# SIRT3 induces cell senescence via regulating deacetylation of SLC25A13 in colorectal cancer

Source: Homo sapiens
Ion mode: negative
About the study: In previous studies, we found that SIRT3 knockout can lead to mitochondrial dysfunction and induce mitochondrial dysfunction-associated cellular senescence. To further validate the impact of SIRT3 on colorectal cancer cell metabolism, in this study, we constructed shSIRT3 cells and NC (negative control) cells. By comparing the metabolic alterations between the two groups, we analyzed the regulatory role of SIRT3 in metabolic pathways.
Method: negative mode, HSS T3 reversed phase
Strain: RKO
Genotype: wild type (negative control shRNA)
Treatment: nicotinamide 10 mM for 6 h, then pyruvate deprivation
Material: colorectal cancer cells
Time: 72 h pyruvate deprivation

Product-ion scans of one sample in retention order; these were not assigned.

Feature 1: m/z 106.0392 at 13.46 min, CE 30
large [above 50% of base peak]: m/z 106.0391
medium [10-50%]: m/z 64.0175 / 65.0128
small [below 10%]: m/z 89.9240

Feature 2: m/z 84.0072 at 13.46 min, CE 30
large [above 50% of base peak]: m/z 57.9916 / 68.8624
medium [10-50%]: m/z 66.8793

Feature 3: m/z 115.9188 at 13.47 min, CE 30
large [above 50% of base peak]: m/z 115.9188
medium [10-50%]: m/z 68.1671 / 73.0276 / 99.9240
small [below 10%]: m/z 68.1711 / 96.8333 / 96.8383 / 97.3232 / 110.5463

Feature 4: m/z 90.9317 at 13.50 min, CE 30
large [above 50% of base peak]: m/z 90.9317
small [below 10%]: m/z 65.0127

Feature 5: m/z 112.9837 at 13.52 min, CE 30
large [above 50% of base peak]: m/z 68.9939
small [below 10%]: m/z 69.0326 / 112.9838

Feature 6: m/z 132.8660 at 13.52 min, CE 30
large [above 50% of base peak]: m/z 132.8660
small [below 10%]: m/z 69.0364 / 92.0236 / 107.0344 / 115.9188

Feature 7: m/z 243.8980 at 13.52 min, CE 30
large [above 50% of base peak]: m/z 61.9866
medium [10-50%]: m/z 197.9049 / 243.8980

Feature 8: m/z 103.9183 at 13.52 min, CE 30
large [above 50% of base peak]: m/z 103.9184
small [below 10%]: m/z 59.0120 / 72.9913 / 75.0070 / 87.9234

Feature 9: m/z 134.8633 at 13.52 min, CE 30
large [above 50% of base peak]: m/z 134.8635
small [below 10%]: m/z 89.9239 / 92.0236

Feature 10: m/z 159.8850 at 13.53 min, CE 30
large [above 50% of base peak]: m/z 61.9866 / 159.8852
small [below 10%]: m/z 59.0121 / 85.0276 / 141.8662

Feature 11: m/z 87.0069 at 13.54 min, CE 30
large [above 50% of base peak]: m/z 87.0069
small [below 10%]: m/z 52.9091 / 58.7570 / 59.0120 / 62.4377 / 69.6163

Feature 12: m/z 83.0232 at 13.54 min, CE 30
large [above 50% of base peak]: m/z 83.0232
small [below 10%]: m/z 82.9522

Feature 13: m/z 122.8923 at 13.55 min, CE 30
large [above 50% of base peak]: m/z 122.8924
medium [10-50%]: m/z 87.9234 / 95.0119 / 105.9338
small [below 10%]: m/z 81.0440 / 82.0279 / 82.0390 / 94.0281 / 96.0152 / 96.0435

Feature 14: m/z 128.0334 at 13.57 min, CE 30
large [above 50% of base peak]: m/z 128.0334
small [below 10%]: m/z 82.0280 / 84.0436 / 85.0277 / 101.0225

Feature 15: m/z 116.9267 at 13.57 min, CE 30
large [above 50% of base peak]: m/z 116.9267
medium [10-50%]: m/z 73.0277 / 99.9239
small [below 10%]: m/z 99.0068 / 100.9242

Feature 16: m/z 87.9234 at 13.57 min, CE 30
large [above 50% of base peak]: m/z 87.9234
medium [10-50%]: m/z 59.0122 / 71.0120

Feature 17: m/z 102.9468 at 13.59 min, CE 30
large [above 50% of base peak]: m/z 87.9235
medium [10-50%]: m/z 57.0328 / 58.9571 / 59.0121 / 85.9283
small [below 10%]: m/z 56.0087 / 81.0248

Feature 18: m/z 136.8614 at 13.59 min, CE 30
large [above 50% of base peak]: m/z 136.8609
medium [10-50%]: m/z 93.0327
small [below 10%]: m/z 92.9181 / 94.0278 / 94.0358 / 108.8976

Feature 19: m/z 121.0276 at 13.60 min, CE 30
large [above 50% of base peak]: m/z 121.0276
medium [10-50%]: m/z 94.0280
small [below 10%]: m/z 108.0197

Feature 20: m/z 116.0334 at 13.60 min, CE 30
large [above 50% of base peak]: m/z 73.0277 / 99.9239
small [below 10%]: m/z 99.0069 / 116.0335

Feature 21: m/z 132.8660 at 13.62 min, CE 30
large [above 50% of base peak]: m/z 132.8660
small [below 10%]: m/z 92.0236 / 107.0344 / 115.9189

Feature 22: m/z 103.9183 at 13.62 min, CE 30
large [above 50% of base peak]: m/z 103.9184
small [below 10%]: m/z 59.0119 / 72.9913 / 75.0068 / 87.9233

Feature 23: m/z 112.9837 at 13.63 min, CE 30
large [above 50% of base peak]: m/z 68.9940
small [below 10%]: m/z 85.0276 / 112.9840

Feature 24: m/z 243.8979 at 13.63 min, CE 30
large [above 50% of base peak]: m/z 61.9866
medium [10-50%]: m/z 197.9049 / 243.8981
small [below 10%]: m/z 103.9182 / 151.9142 / 215.9193

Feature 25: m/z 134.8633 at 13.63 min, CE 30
large [above 50% of base peak]: m/z 134.8635
small [below 10%]: m/z 92.0236

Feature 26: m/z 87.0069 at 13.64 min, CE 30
large [above 50% of base peak]: m/z 87.0069
small [below 10%]: m/z 59.0120 / 70.6627 / 77.1217

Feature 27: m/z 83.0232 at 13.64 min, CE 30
large [above 50% of base peak]: m/z 83.0232
small [below 10%]: m/z 69.2925

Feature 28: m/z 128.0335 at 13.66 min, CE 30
large [above 50% of base peak]: m/z 128.0334
medium [10-50%]: m/z 85.0277
small [below 10%]: m/z 82.0280 / 84.0434 / 101.0226

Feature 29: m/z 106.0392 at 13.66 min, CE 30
large [above 50% of base peak]: m/z 106.0392
medium [10-50%]: m/z 65.0128 / 87.9235 / 103.9183
small [below 10%]: m/z 64.0175 / 65.9966 / 69.9076 / 89.9239

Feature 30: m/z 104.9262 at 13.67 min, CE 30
large [above 50% of base peak]: m/z 104.9261
medium [10-50%]: m/z 64.0176 / 65.0128 / 72.9913 / 75.0069 / 87.9235
small [below 10%]: m/z 59.0120

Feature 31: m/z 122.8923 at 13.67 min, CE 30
large [above 50% of base peak]: m/z 122.8923
medium [10-50%]: m/z 87.9235 / 94.0280 / 95.0121 / 105.9339
small [below 10%]: m/z 81.0439 / 82.0279 / 82.0391 / 95.0312 / 96.0435

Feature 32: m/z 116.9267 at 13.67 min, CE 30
large [above 50% of base peak]: m/z 116.9267
medium [10-50%]: m/z 99.9240
small [below 10%]: m/z 73.0277 / 99.0070 / 100.9241

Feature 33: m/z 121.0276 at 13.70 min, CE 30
large [above 50% of base peak]: m/z 121.0276
medium [10-50%]: m/z 94.0280
small [below 10%]: m/z 66.0331 / 108.0197

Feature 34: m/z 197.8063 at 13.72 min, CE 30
large [above 50% of base peak]: m/z 162.8373 / 197.8064
medium [10-50%]: m/z 61.9866 / 103.9183 / 141.9107 / 153.8981 / 160.8403
small [below 10%]: m/z 122.8924 / 123.9001 / 169.9055

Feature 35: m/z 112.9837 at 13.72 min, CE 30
large [above 50% of base peak]: m/z 68.9940
small [below 10%]: m/z 112.9837

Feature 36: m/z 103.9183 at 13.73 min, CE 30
large [above 50% of base peak]: m/z 103.9184
small [below 10%]: m/z 59.0119 / 72.9913 / 75.0069 / 87.9236

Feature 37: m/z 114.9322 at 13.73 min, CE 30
large [above 50% of base peak]: m/z 114.9322
medium [10-50%]: m/z 97.9295 / 99.9239
small [below 10%]: m/z 74.0228

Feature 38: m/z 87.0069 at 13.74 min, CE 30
large [above 50% of base peak]: m/z 87.0069
small [below 10%]: m/z 59.0121 / 70.0476 / 70.0508 / 81.0419

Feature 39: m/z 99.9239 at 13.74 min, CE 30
large [above 50% of base peak]: m/z 99.9239
small [below 10%]: m/z 57.0327 / 59.0121 / 73.0276

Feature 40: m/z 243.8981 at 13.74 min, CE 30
large [above 50% of base peak]: m/z 61.9866
medium [10-50%]: m/z 197.9049 / 243.8981
small [below 10%]: m/z 124.8893
